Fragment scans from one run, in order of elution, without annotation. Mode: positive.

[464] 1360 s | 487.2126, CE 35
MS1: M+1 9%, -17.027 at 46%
(206.0808,416) (220.1553,380) (224.0942,591) (280.9976,486) (395.0052,401) (421.1522,502) (460.7177,497) (479.8530,999) (480.4936,579) (484.1913,377)

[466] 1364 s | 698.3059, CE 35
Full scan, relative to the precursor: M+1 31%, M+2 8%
(479.8539,410) (481.1378,468) (516.9760,693) (518.0935,400) (519.2149,999) (561.1988,449) (562.9556,468) (610.5692,564) (614.3158,696) (675.7595,517)

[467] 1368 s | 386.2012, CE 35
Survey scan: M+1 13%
(105.0566,156) (116.8579,175) (154.0167,222) (169.9977,269) (236.2343,151) (236.2566,175) (254.9292,223) (259.0811,873) (295.1024,999) (381.8148,187)

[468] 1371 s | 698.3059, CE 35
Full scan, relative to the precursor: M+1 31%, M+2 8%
(425.2955,426) (460.7332,440) (481.1362,577) (519.2163,999) (560.3246,435) (561.1998,641) (562.0786,374) (562.9619,421) (614.3057,899) (677.0244,755)

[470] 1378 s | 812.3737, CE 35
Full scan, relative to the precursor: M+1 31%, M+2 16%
(518.0955,396) (519.2122,999) (519.5869,443) (521.1109,343) (558.5781,380) (560.3289,653) (561.2023,450) (562.0835,528) (677.0231,442) (750.2114,686)

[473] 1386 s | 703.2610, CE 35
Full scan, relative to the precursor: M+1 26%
(425.2731,466) (481.1373,555) (483.7213,440) (518.4649,440) (519.2152,503) (560.3273,595) (562.0836,465) (610.5626,480) (614.7465,999) (677.0261,441)

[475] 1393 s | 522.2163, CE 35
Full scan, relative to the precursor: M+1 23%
(182.0814,999) (344.8530,125) (425.2846,216) (448.2628,175) (448.5474,149) (460.7274,225) (483.0767,169) (516.9764,436) (518.8420,142) (519.2162,494)

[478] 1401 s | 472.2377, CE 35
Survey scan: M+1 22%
(138.0083,46) (197.8031,62) (234.0366,39) (259.0813,232) (264.1444,999) (295.1028,488) (340.1968,479) (341.1440,80) (450.2367,47) (460.7464,77)

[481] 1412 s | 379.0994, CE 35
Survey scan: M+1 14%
(91.0981,145) (247.0493,276) (247.1342,112) (282.9502,95) (305.1861,999) (347.7118,90) (352.2704,183) (355.2380,106) (355.3838,102) (357.3073,125)

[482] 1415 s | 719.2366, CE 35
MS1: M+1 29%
(425.2947,303) (448.2577,313) (481.1379,406) (518.8415,320) (562.0740,574) (610.5737,415) (614.3131,999) (614.7461,538) (675.7555,366) (677.0258,493)

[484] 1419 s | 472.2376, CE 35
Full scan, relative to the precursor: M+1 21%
(197.9634,181) (294.1547,484) (305.3274,166) (312.1656,999) (370.9497,179) (394.7917,194) (397.6848,161) (429.1730,163) (434.6567,174) (434.7125,179)

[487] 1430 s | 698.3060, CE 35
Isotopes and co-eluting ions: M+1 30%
(425.2996,427) (481.1340,485) (482.1033,569) (519.2147,999) (560.3249,699) (560.7607,548) (561.1976,451) (614.7466,560) (615.7959,450) (675.7608,546)

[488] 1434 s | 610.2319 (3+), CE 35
(481.1392,534) (519.2164,671) (560.3237,646) (614.3320,999) (614.7435,885) (747.0892,566) (750.2111,815) (847.0674,455) (959.6925,732) (964.8354,975)

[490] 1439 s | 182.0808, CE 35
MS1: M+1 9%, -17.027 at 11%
(136.0756,188) (165.0544,999) (182.0810,327)

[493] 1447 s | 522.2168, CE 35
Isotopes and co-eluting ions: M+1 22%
(182.0813,999) (425.2978,137) (460.7379,120) (480.4945,142) (481.1367,204) (517.7189,257) (518.0923,139) (518.4667,160) (518.8410,173) (519.2151,298)

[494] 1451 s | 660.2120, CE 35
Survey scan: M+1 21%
(516.2271,259) (516.9749,542) (518.8442,364) (519.2169,472) (552.8594,264) (560.3260,366) (561.1962,452) (562.9553,339) (563.8334,371) (614.3188,999)

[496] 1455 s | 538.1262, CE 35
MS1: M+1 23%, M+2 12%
(231.0437,43) (306.0582,121) (317.0267,49) (334.0529,999) (391.0748,11) (409.0850,820) (520.1197,19)

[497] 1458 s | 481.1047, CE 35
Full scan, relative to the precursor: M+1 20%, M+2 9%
(199.0717,13) (334.0536,20) (335.0379,45) (352.0634,999) (353.0673,100) (463.0977,25)

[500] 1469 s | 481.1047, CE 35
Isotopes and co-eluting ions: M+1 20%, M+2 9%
(335.0387,14) (336.0378,12) (337.0306,23) (352.0635,497) (353.0669,999) (354.0581,848) (425.3086,13) (460.7570,12) (464.1001,19)

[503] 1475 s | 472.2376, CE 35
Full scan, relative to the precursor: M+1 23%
(163.8128,92) (259.0810,230) (264.1442,999) (295.1029,487) (320.0480,138) (340.1970,613) (391.0034,132) (425.3283,193) (435.9269,102) (460.7700,197)

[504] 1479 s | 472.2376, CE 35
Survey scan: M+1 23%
(215.1958,267) (254.0675,270) (255.2464,639) (273.8194,265) (273.8318,288) (273.8925,392) (348.0045,271) (375.2446,274) (414.8837,309) (460.7522,999)

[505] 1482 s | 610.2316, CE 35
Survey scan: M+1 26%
(481.7830,254) (516.9764,466) (517.7206,999) (518.8392,317) (519.2129,841) (559.4604,283) (561.1971,802) (562.0761,343) (562.9578,528) (574.4321,254)

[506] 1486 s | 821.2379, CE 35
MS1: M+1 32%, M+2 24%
(483.7273,394) (516.9734,579) (519.2169,485) (560.3228,539) (561.1959,544) (562.0759,790) (614.3311,999) (675.7522,535) (677.0284,558) (750.2172,328)

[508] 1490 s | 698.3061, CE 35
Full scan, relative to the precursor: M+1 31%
(516.9803,362) (517.7220,585) (519.2159,515) (560.3278,417) (561.2030,242) (562.0767,471) (562.5320,239) (613.6985,289) (614.3387,999) (677.0270,310)

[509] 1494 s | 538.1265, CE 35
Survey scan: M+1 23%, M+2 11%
(231.0437,47) (306.0585,122) (317.0269,44) (334.0531,999) (335.0567,89) (368.1048,67) (395.0646,60) (409.0854,771) (410.0884,74) (520.1187,22)

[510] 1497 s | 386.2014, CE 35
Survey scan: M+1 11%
(137.1818,77) (163.1127,61) (180.0526,67) (254.0137,67) (254.1601,129) (256.1902,65) (259.0810,823) (295.1023,999) (296.7892,60) (367.3029,70)

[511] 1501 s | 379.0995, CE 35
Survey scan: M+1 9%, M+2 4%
(140.0066,141) (140.0199,140) (143.8273,148) (171.8965,169) (206.8453,128) (227.2900,138) (247.0488,403) (301.2786,134) (305.1856,999) (307.1613,153)

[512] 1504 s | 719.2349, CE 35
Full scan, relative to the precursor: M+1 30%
(425.3045,681) (481.1356,852) (516.9734,967) (518.0892,535) (518.8419,490) (561.2014,761) (562.0753,999) (563.8376,546) (612.6447,731) (613.6981,545)

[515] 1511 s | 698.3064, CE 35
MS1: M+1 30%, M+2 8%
(482.1045,297) (517.7186,667) (519.2147,587) (560.3226,460) (562.0753,450) (562.5119,252) (612.6504,434) (613.7035,251) (614.3312,999) (614.7440,434)

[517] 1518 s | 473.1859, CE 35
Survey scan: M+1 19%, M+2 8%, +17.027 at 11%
(138.0956,581) (245.0660,381) (333.8523,527) (333.8825,481) (334.4035,440) (349.2741,760) (371.6563,400) (394.9143,385) (425.3061,999) (455.3664,747)

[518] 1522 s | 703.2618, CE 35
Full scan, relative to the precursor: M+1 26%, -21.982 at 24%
(460.7516,445) (519.2150,826) (519.5893,370) (520.3378,352) (562.0742,592) (562.9556,919) (563.8366,479) (614.3320,999) (614.7418,552) (675.7523,542)

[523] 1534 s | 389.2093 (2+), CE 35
(321.0818,713) (339.0925,230) (379.2707,999) (482.1055,70) (516.9728,61) (562.9550,69) (614.3455,199) (675.7571,76) (748.6431,85) (750.2139,92)

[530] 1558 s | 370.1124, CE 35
(115.0515,31) (115.0557,26) (115.0585,44) (190.0521,44) (208.0604,999) (208.1194,27) (247.8912,28) (256.1203,41) (256.1777,32) (365.8133,29)

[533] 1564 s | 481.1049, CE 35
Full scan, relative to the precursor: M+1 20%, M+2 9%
(334.0538,20) (335.0381,44) (352.0637,999) (353.0674,102) (463.0979,25)

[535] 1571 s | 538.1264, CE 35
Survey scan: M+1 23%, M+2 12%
(231.0431,67) (306.0576,139) (307.0612,14) (317.0259,59) (334.0521,999) (335.0558,92) (409.0841,517) (410.0872,46) (520.1166,21)

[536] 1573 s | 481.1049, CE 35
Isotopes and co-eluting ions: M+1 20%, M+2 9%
(179.9426,17) (193.1770,16) (352.0634,508) (353.0669,999) (354.0581,719) (411.6834,18) (425.3089,42) (448.2491,19) (448.5506,19) (460.7499,28)

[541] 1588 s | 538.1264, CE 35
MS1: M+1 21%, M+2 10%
(306.0586,74) (334.0528,852) (335.0563,173) (409.0850,999) (410.0877,255) (481.1342,66) (483.0807,53) (516.9769,93) (517.7198,113) (519.2139,107)

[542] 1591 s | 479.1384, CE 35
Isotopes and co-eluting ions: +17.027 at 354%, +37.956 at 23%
(210.0490,315) (210.1018,244) (211.9931,232) (285.9584,219) (285.9956,292) (286.0757,291) (384.9675,215) (425.3005,999) (427.9026,258) (440.9438,237)

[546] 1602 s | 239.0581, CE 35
(133.0318,22) (151.0423,27) (221.0478,999)

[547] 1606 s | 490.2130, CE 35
(265.0926,999) (295.1030,774) (295.9101,595) (341.1469,588) (362.1876,361) (389.3553,430) (415.4388,577) (424.1748,331) (483.7281,944) (487.3745,338)

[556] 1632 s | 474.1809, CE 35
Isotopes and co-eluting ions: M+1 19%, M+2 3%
(213.0397,17) (231.0502,87) (249.0608,78) (271.0813,15) (357.0817,44) (375.0926,187) (393.1032,544) (411.1133,999)

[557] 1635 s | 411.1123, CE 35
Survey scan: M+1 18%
(100.0206,188) (101.0170,195) (104.9863,208) (168.8191,191) (231.0501,999) (234.8442,170) (249.0611,524) (295.8979,175) (324.0703,163) (324.1171,179)

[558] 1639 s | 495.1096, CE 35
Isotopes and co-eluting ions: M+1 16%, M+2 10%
(144.1748,12) (319.1366,30) (409.1133,46) (425.3033,28) (449.9906,11) (450.1341,13) (450.5096,19) (451.1223,999) (451.3111,14) (481.1373,32)

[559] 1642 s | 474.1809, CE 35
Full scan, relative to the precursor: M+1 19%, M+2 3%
(157.8347,69) (306.7332,65) (375.0928,110) (376.0965,207) (393.1035,275) (394.1061,561) (403.0678,99) (411.1143,549) (412.0491,70) (412.1174,999)

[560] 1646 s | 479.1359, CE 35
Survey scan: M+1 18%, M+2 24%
(124.0081,25) (227.9105,34) (283.8511,29) (355.0959,24) (382.2050,23) (393.1376,196) (402.9491,26) (425.3156,27) (435.1484,999) (452.3618,24)

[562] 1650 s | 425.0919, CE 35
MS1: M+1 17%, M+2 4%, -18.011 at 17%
(213.1238,771) (231.0508,325) (249.0613,472) (303.0716,999) (310.1406,587) (321.0825,287) (327.6524,187) (379.2709,690) (389.0734,613) (407.0832,830)

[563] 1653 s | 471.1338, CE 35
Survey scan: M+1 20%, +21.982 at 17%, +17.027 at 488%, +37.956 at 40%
(146.0233,284) (321.0817,592) (322.0864,194) (336.2455,190) (339.0924,630) (345.0836,212) (381.1120,999) (409.3097,228) (425.3156,354) (450.5073,371)

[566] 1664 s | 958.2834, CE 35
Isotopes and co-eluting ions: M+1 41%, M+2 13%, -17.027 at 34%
(425.3093,496) (482.1047,432) (516.9745,882) (518.4693,465) (519.2150,999) (561.2012,580) (614.7436,835) (674.4861,441) (748.6376,533) (750.1958,442)

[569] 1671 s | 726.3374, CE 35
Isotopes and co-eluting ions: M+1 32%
(425.2973,567) (517.7213,830) (519.2149,999) (561.1992,657) (561.6364,402) (563.8342,567) (610.5732,545) (614.3121,331) (614.7452,710) (673.2328,442)

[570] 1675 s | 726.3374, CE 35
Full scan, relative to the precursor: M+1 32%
(481.1337,581) (517.7173,952) (518.4697,582) (518.8367,595) (519.2163,908) (561.1918,665) (562.9568,938) (614.3351,510) (614.7390,999) (677.0321,735)

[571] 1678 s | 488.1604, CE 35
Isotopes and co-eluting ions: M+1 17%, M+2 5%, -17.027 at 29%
(231.0504,187) (277.0922,526) (303.0717,252) (308.0914,170) (321.0825,118) (341.0807,278) (359.0905,123) (389.0722,650) (407.0827,999) (425.0936,802)

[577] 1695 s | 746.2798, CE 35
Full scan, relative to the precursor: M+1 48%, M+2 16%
(425.2975,376) (483.7263,397) (516.9766,729) (517.7180,384) (519.2159,645) (562.9575,955) (612.6528,386) (613.6926,404) (614.3170,999) (673.2261,657)

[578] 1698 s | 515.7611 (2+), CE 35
(368.6141,342) (517.7221,999) (560.3228,458) (562.9584,616) (613.6964,412) (614.3516,464) (614.7465,500) (750.2073,793) (789.8711,507) (964.8352,682)

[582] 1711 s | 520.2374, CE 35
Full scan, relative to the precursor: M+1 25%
(292.2931,173) (425.2987,475) (425.9132,183) (434.7730,177) (483.0708,363) (483.7261,559) (516.9731,771) (517.3520,269) (517.7197,999) (518.4656,601)

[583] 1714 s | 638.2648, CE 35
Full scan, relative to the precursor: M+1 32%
(483.7263,341) (516.9758,819) (518.8419,456) (519.2161,832) (560.3220,659) (562.5119,354) (562.9554,926) (610.5720,399) (614.3321,999) (614.7443,574)

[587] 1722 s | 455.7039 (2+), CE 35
(517.7200,655) (519.5903,240) (560.3223,391) (612.6511,250) (614.3236,999) (614.7488,381) (677.0303,358) (750.2078,306) (789.8458,266) (847.0867,275)

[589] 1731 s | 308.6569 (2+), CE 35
(146.0813,999) (179.0487,310) (481.1352,102) (517.7189,188) (519.2148,129) (519.5911,107) (562.0762,194) (613.6978,99) (614.3033,96) (614.7445,236)

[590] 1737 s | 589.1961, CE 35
(481.7803,493) (518.0878,351) (518.4653,847) (518.8404,929) (519.2126,999) (520.0876,435) (520.7211,811) (560.3234,885) (563.8440,727) (582.5371,342)

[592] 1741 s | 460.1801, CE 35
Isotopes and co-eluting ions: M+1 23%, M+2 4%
(166.0863,999) (167.0898,90)

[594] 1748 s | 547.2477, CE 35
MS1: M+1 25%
(382.1716,999) (394.9155,170) (425.2928,183) (480.8212,183) (481.1388,375) (482.1032,333) (482.4295,268) (483.7291,318) (517.7194,803) (519.2145,907)

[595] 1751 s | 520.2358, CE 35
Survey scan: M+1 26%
(156.1044,617) (166.0865,936) (242.8536,767) (262.0559,700) (419.8286,915) (482.1056,999) (483.7281,999) (516.9719,999) (517.4736,785) (518.4641,957)

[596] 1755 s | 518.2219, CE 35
(359.1051,495) (394.8547,521) (425.2897,677) (425.3264,999) (479.8583,783) (480.1710,651) (480.4955,780) (481.5679,489) (482.1086,901) (506.6629,480)

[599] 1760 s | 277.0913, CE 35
(73.9343,97) (85.9101,82) (106.9698,63) (177.0544,138) (196.0048,83) (196.0490,281) (196.0751,61) (225.9070,79) (231.0500,266) (235.1695,999)

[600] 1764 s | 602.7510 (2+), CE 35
(560.3215,359) (562.0756,488) (612.6503,382) (614.3348,999) (614.7454,414) (839.1702,352) (843.1053,534) (964.8455,471) (967.4338,361) (1122.3767,416)

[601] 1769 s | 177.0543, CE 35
(145.0284,999) (177.0546,148)

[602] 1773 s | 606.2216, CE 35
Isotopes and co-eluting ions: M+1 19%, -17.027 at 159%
(425.3079,569) (481.1309,463) (516.9761,999) (518.0908,381) (518.8413,388) (527.0716,348) (560.3241,734) (561.1959,491) (562.0740,867) (562.9579,513)

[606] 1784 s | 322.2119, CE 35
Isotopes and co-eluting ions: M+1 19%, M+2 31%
(212.0820,36) (235.1160,22) (249.1319,15) (268.1443,999) (306.1901,39)

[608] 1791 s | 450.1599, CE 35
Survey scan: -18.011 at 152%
(142.0423,307) (163.2071,275) (203.9997,300) (204.0272,275) (287.1154,446) (301.0924,999) (327.8455,369) (394.2691,531) (402.8060,246) (402.9500,287)

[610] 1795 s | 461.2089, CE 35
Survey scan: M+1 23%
(139.0600,64) (192.0594,47) (208.1439,43) (208.1563,47) (212.7898,47) (242.1003,999) (298.1726,67) (310.3688,42) (394.9550,40) (425.4121,43)

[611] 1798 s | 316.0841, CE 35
(117.1332,150) (117.1503,133) (133.8977,150) (142.9704,178) (168.9457,233) (195.0654,999) (249.9962,164) (289.3593,174) (310.8554,150) (310.8802,141)

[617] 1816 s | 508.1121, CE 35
(171.0110,495) (181.0456,225) (225.0671,247) (260.0588,755) (327.1438,999) (345.1538,545) (451.6516,289) (480.4989,420) (481.3315,247) (482.1079,317)

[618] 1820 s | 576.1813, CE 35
(193.0859,411) (269.1026,559) (308.0918,999) (394.9393,400) (447.1441,619) (481.1407,221) (483.7253,201) (517.7202,579) (560.3271,257) (562.0734,264)

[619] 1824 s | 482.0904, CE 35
(122.0732,94) (130.9613,96) (170.9923,145) (241.0761,107) (262.9532,128) (346.0571,91) (352.0635,999) (388.2213,163) (394.9386,269) (450.5047,166)

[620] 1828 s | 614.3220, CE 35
(394.9501,335) (480.4979,333) (483.7256,316) (516.9756,725) (517.7198,789) (519.2141,999) (560.3228,402) (561.1962,633) (612.6489,599) (614.3243,636)

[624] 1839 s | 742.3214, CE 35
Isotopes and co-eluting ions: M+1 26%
(394.9427,377) (516.9761,615) (517.7184,567) (561.1953,552) (562.0732,458) (610.2856,786) (610.5676,389) (614.7461,650) (673.2269,380) (691.1366,999)

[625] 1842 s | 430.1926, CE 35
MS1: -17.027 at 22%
(145.0495,45) (237.1334,24) (285.0611,19) (303.0715,56) (321.0818,896) (339.0923,999) (356.1195,14)

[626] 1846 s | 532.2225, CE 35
(201.9182,360) (335.1343,797) (353.1438,959) (394.9196,803) (461.7932,339) (480.4936,379) (481.1358,999) (481.5883,356) (481.7834,539) (517.5928,457)

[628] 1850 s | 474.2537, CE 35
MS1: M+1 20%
(123.9757,97) (160.8148,103) (267.1434,386) (297.1546,999) (297.2936,89) (326.1703,295) (342.2130,560) (427.2381,91) (429.1754,190) (460.7377,181)

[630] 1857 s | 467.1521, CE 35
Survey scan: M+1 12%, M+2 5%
(136.8520,215) (279.0100,203) (308.8058,252) (351.0736,414) (385.0224,438) (394.8721,230) (394.9342,999) (437.9265,296) (450.9975,201) (460.7580,588)

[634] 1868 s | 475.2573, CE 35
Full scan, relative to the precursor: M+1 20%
(140.8600,46) (178.1072,75) (259.0813,77) (267.1444,428) (295.1029,176) (297.1545,999) (340.1597,78) (342.2127,459) (394.9216,67) (460.7575,90)

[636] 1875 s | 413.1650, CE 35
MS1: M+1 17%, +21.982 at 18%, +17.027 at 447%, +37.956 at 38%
(121.0824,244) (121.0936,221) (133.8588,246) (200.1839,220) (281.0995,698) (301.1414,511) (301.2375,234) (312.2162,364) (342.2219,248) (394.9339,999)

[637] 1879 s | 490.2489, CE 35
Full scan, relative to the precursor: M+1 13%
(197.1687,399) (238.1755,345) (287.9957,330) (394.9313,999) (397.1487,289) (457.1521,442) (457.3324,334) (457.4948,337) (460.7504,600) (483.7229,746)

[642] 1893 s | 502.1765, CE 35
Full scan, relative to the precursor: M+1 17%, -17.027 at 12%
(179.0484,108) (231.0502,184) (291.1080,217) (303.0716,323) (308.0914,571) (321.0818,175) (373.1067,125) (389.0719,561) (407.0826,987) (425.0934,999)

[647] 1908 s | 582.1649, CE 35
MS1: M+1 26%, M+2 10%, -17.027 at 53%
(353.0868,899) (389.0696,438) (394.9251,389) (405.1375,490) (419.1272,999) (481.1380,450) (516.9780,599) (517.7196,736) (560.3228,589) (562.9556,565)

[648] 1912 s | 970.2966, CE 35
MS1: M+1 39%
(394.9181,572) (517.7242,520) (519.2124,919) (561.1982,727) (562.0768,576) (614.3129,999) (677.0303,700) (750.2104,779) (843.1060,887) (962.2454,512)

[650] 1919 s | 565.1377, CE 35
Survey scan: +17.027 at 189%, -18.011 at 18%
(481.1376,550) (483.0731,364) (517.4670,218) (517.7166,999) (518.0955,335) (534.3378,270) (559.0675,290) (560.7687,304) (561.1982,700) (562.9519,410)

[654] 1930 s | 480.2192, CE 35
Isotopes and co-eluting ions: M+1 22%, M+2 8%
(248.1397,31) (333.1674,40) (377.1823,387) (395.1929,999)

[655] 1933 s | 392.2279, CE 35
(149.0235,999) (167.0334,113) (167.1062,99) (212.0741,497) (230.0846,698) (234.1123,567) (261.1485,166) (279.1589,410) (280.1628,195) (347.1306,148)

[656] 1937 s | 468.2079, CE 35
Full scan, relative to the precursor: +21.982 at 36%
(185.2128,467) (200.8112,532) (200.8756,457) (263.9360,787) (283.0362,436) (361.1660,464) (393.0579,488) (393.1345,484) (397.1497,999) (423.0570,521)

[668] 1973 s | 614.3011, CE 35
(460.7553,433) (481.1378,572) (482.0995,411) (483.7221,364) (517.7233,554) (518.8393,498) (519.2151,999) (559.4478,414) (562.0743,801) (562.9573,974)

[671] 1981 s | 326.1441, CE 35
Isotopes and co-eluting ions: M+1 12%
(231.0500,351) (249.0606,159) (268.1446,116) (269.1481,489) (270.1518,49) (273.0969,200) (291.1076,999) (307.1418,12)

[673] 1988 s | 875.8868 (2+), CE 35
(516.9746,727) (517.7214,999) (519.2100,789) (562.9578,890) (614.3502,639) (614.7458,703) (677.0280,725) (962.2544,914) (1120.6185,621) (1682.1840,586)

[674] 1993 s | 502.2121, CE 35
(150.1403,31) (165.9201,36) (241.2761,30) (247.2711,30) (305.1860,999) (306.1899,153) (394.9317,111) (435.2611,39) (460.7527,118) (480.3897,53)

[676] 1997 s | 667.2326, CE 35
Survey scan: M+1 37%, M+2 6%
(205.0975,999) (394.9203,159) (516.9763,190) (517.7166,231) (560.3244,184) (561.1924,184) (562.9556,179) (612.6537,209) (614.3203,333) (614.7463,223)

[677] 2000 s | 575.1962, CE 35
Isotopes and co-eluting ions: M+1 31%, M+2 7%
(237.1122,999) (394.9391,365) (482.1040,327) (516.2354,396) (518.4641,505) (519.2159,428) (519.5924,345) (520.7187,313) (560.3202,256) (562.0756,841)

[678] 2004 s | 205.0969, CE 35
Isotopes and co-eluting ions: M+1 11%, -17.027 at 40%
(188.0703,999) (205.0971,41)

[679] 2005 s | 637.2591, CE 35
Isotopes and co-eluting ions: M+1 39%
(188.0706,340) (205.0973,999) (394.9349,128) (483.7263,129) (516.9765,202) (562.0743,130) (562.9588,225) (612.6476,129) (614.3412,167) (614.7427,169)

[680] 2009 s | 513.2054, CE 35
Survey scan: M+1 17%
(178.8808,293) (205.0974,938) (246.0762,284) (309.1366,999) (390.9159,310) (480.4942,721) (481.1362,771) (481.2075,323) (493.1450,417) (494.5225,290)

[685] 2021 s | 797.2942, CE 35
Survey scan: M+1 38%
(394.9483,433) (483.7256,361) (516.9759,572) (519.2144,639) (575.1978,332) (612.6500,539) (614.3605,999) (614.7431,461) (677.0195,539) (748.6471,467)

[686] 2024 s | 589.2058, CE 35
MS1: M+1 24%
(188.0707,469) (205.0974,999) (394.9405,57) (483.7290,38) (518.0902,50) (518.8400,39) (519.2159,53) (520.2133,44) (560.3273,82) (561.2024,78)

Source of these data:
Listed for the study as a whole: Petroselinum crispum, blank sample
Instrument: LTQ-FT (Thermo Fisher Scientific)
This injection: organism: Petroselinum crispum; tissue: root; cultivar: Paramount
Study: LC-MS analysis of parsley
